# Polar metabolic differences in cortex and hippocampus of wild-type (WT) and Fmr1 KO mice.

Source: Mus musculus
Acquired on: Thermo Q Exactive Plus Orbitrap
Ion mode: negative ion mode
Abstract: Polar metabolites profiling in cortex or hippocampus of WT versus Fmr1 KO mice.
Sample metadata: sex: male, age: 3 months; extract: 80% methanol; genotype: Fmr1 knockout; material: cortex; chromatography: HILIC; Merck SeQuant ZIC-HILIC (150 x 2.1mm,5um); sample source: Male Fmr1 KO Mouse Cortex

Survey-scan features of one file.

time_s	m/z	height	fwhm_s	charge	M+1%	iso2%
449	322.083	3.2e4	13	-	-	-
449	394.958	3.2e4	15	-	-	-
449	289.007	3.1e4	13	-	-	-
451	152.995	2.0e5	15	-	-	-
451	437.026	1.1e5	21	-	-	-
451	113.023	5.1e4	29	-	-	-
451	194.939	3.7e4	25	-	-	-
451	199.133	3.6e4	30	-	-	-
452	128.034	2.5e5	12	-	-	-
452	267.025	8.5e4	12	-	-	-
452	140.071	5.9e4	136	-	-	-
452	330.061	4.3e4	12	-	-	-
452	794.072	3.3e4	12	-	-	-
452	245.053	3.0e4	12	-	-	-
452	305.045	1.3e5	22	-	-	-
454	74.992	5.7e4	48	-	-	-
454	194.905	4.0e4	20	-	-	-
454	122.071	3.5e4	12	-	-	-
454	437.070	3.4e4	12	-	-	-
454	491.094	3.1e4	8	-	-	-
454	96.008	2.9e4	22	-	-	-
454	169.084	2.8e4	17	-	-	-
455	435.055	7.7e4	12	1	12	-
455	413.071	6.2e4	10	-	-	-
455	200.004	5.8e4	17	-	-	-
455	133.013	3.7e4	12	-	-	-
455	496.986	3.3e4	15	-	-	-
455	426.994	3.1e4	13	-	-	-
455	467.034	3.0e4	12	-	-	-
455	139.006	2.8e4	13	-	-	-
456	154.017	6.7e4	15	-	-	-
456	174.946	5.7e4	15	-	-	-
456	445.052	3.9e4	11	-	-	-
457	239.115	2.3e5	13	1	17	-
457	307.067	2.2e5	15	-	-	-
458	252.066	1.9e5	25	-	-	-
458	253.093	1.5e5	15	-	-	-
458	373.018	1.2e5	14	-	-	-
458	320.092	9.4e4	17	-	-	-
458	161.008	8.6e4	35	-	-	-
458	188.956	5.7e4	13	-	-	-
458	191.055	4.0e4	23	-	-	-
458	156.935	3.7e4	15	-	-	-
458	354.956	1.5e5	15	-	-	-
458	420.992	4.9e4	10	-	-	-
459	391.029	1.6e5	13	-	-	-
459	376.136	1.1e5	17	1	16	-
459	299.038	7.2e4	16	-	-	-
459	372.971	5.3e4	27	-	-	-
459	141.091	4.4e4	121	-	-	-
459	432.933	3.4e4	14	-	-	-
459	390.982	3.2e4	19	-	-	-
459	122.032	3.1e4	50	-	-	-
460	399.010	1.2e5	10	1	10	-
460	232.094	3.9e4	12	-	-	-
461	87.007	2.8e5	52	-	-	-
461	258.968	1.1e5	16	-	-	-
461	90.970	9.8e4	110	-	-	-
461	554.150	9.5e4	13	-	-	-
461	389.013	8.3e4	12	1	16	-
461	211.039	8.1e4	28	-	-	-
461	113.060	3.0e4	10	-	-	-
461	458.977	2.9e4	12	-	-	-
462	182.074	6.6e4	17	-	-	-
462	203.053	5.0e4	10	-	-	-
462	358.126	3.5e4	21	-	-	-
463	325.095	8.5e4	15	1	21	-
463	490.097	6.9e4	11	1	17	-
463	363.023	6.9e4	14	-	-	-
464	217.083	8.4e4	17	-	-	-
464	321.049	5.7e4	19	1	13	-
464	324.099	3.2e4	12	-	-	-
465	179.055	1.9e5	23	-	-	-
465	327.087	5.5e4	14	-	-	-
465	192.988	4.7e4	12	-	-	-
465	456.104	3.3e4	12	-	-	-
465	686.100	2.7e5	14	1	26	-
465	508.108	2.2e5	12	1	18	-
465	381.085	7.3e4	18	-	-	-
465	532.053	3.5e4	12	-	-	-
467	107.035	1.4e5	9	-	-	-
467	257.819	8.2e4	10	-	-	-
467	132.056	7.8e4	10	-	-	-
467	210.931	5.9e4	16	-	-	-
467	362.083	5.8e4	20	-	-	-
467	166.043	4.8e4	22	-	-	-
467	788.091	4.2e4	16	-	-	-
467	330.081	3.8e4	10	-	-	-
467	118.040	3.7e4	9	-	-	-
467	286.912	3.2e4	12	-	-	-
467	123.055	3.2e4	6	-	-	-
467	263.041	2.9e4	15	-	-	-
467	255.822	8.8e4	9	-	-	-
468	361.091	1.8e5	22	1	13	-
468	208.934	1.4e5	14	-	-	-
468	371.137	6.3e4	15	-	-	-
468	89.026	4.1e4	7	-	-	-
468	135.044	3.7e4	26	-	-	-
468	482.116	2.9e4	12	-	-	-
468	355.105	5.1e4	13	1	12	-
468	664.072	4.5e4	9	-	-	-
470	85.028	2.9e5	39	1	8	-
470	230.067	1.3e5	20	-	-	-
470	364.119	8.9e4	18	1	15	-
470	73.791	6.8e4	19	-	-	-
470	490.050	6.3e4	13	1	23	-
470	168.835	4.9e4	14	-	-	-
470	172.829	3.0e4	13	-	-	-
470	124.047	3.0e4	16	-	-	-
470	326.065	1.5e5	10	-	-	-
470	378.097	1.4e5	20	1	20	-
470	366.057	1.1e5	9	-	-	-
470	285.046	8.8e4	13	-	-	-
471	73.792	2.5e5	19	-	-	-
471	132.867	1.9e5	31	-	-	-
471	767.112	1.7e5	27	-	-	-
471	201.801	1.2e5	24	-	-	-
471	420.082	1.1e5	10	1	18	-
471	193.815	6.3e4	23	-	-	-
471	259.094	6.3e4	18	-	-	-
471	171.077	5.1e4	16	-	-	-
471	529.063	5.0e4	20	-	-	-
471	127.075	4.6e4	133	-	-	-
471	921.222	4.3e4	11	-	-	-
471	93.016	3.5e4	23	-	-	-
471	284.049	3.3e4	10	-	-	-
471	368.054	3.1e4	10	-	-	-
471	238.050	3.0e4	29	-	-	-
471	372.012	5.3e4	10	-	-	-
471	328.062	4.1e4	10	-	-	-
471	396.095	2.9e4	16	-	-	-
472	123.044	2.9e5	50	-	-	-
472	332.057	1.9e5	20	2	32	-
472	500.126	1.7e5	13	1	24	-
472	498.111	1.4e5	13	-	-	-
472	412.072	1.2e5	11	-	-	-
472	497.168	9.2e4	11	-	-	-
472	92.927	8.8e4	19	-	-	-
472	170.832	7.3e4	17	-	-	-
472	624.195	5.8e4	12	-	-	-
472	73.904	5.0e4	16	-	-	-
472	599.195	4.7e4	10	1	29	-
472	264.055	4.0e4	13	-	-	-
472	482.133	3.3e4	6	-	-	-
472	274.177	3.1e4	14	-	-	-
473	625.191	2.3e5	10	1	29	-
473	370.014	5.7e4	10	-	-	-
473	518.136	4.2e4	13	-	-	-
473	411.076	3.5e4	11	-	-	-
473	620.275	3.0e4	14	-	-	-
474	80.915	2.8e5	9	-	-	-
474	227.015	8.0e4	17	-	-	-
474	94.924	6.4e4	21	-	-	-
474	246.057	5.0e4	20	-	-	-
474	171.048	3.7e4	6	-	-	-
474	196.064	3.5e4	7	-	-	-
474	172.072	3.4e4	13	-	-	-
474	343.051	3.4e4	17	-	-	-
474	334.095	3.1e4	13	-	-	-
474	428.146	3.0e4	14	-	-	-
474	565.202	1.4e5	10	1	18	-
474	429.141	1.1e5	13	-	-	-
474	308.113	8.1e4	9	-	-	-
474	664.177	4.9e4	16	-	-	-
474	677.144	4.6e4	7	-	-	-
474	399.095	2.9e4	16	-	-	-
475	78.917	2.5e5	11	-	-	-
475	119.034	1.7e5	16	-	-	-
475	98.060	9.6e4	16	-	-	-
475	344.075	6.7e4	13	-	-	-
475	557.173	5.6e4	10	1	28	-
475	100.039	5.5e4	16	-	-	-
475	175.060	3.3e4	11	-	-	-
476	667.126	6.8e4	20	-	-	-
476	664.060	4.5e4	19	-	-	-
477	388.025	2.5e5	11	1	18	103
477	288.120	1.3e5	17	-	-	-
477	157.036	1.2e5	20	-	-	-
477	245.078	1.2e5	15	-	-	-
477	261.055	9.2e4	11	-	-	-
477	163.024	6.2e4	9	-	-	-
477	383.551	5.6e4	14	-	-	-
477	555.173	5.4e4	10	-	-	-
477	248.071	5.4e4	14	-	-	-
477	158.846	4.7e4	16	-	-	-
477	77.025	4.2e4	11	-	-	-
477	269.962	3.9e4	9	-	-	-
477	126.055	3.6e4	10	-	-	-
477	209.066	3.5e4	7	-	-	-
477	245.007	3.3e4	23	-	-	-
477	494.119	3.1e4	11	-	-	-
477	271.960	3.0e4	6	-	-	-
477	556.169	2.2e5	10	-	-	-
477	319.003	1.4e5	13	-	-	-
477	487.148	1.1e5	11	-	-	-
477	344.092	3.6e4	22	-	-	-
477	637.152	3.3e4	10	-	-	-
477	247.040	3.2e4	10	-	-	-
478	206.030	2.9e5	80	-	-	-
478	117.018	2.8e5	76	-	-	-
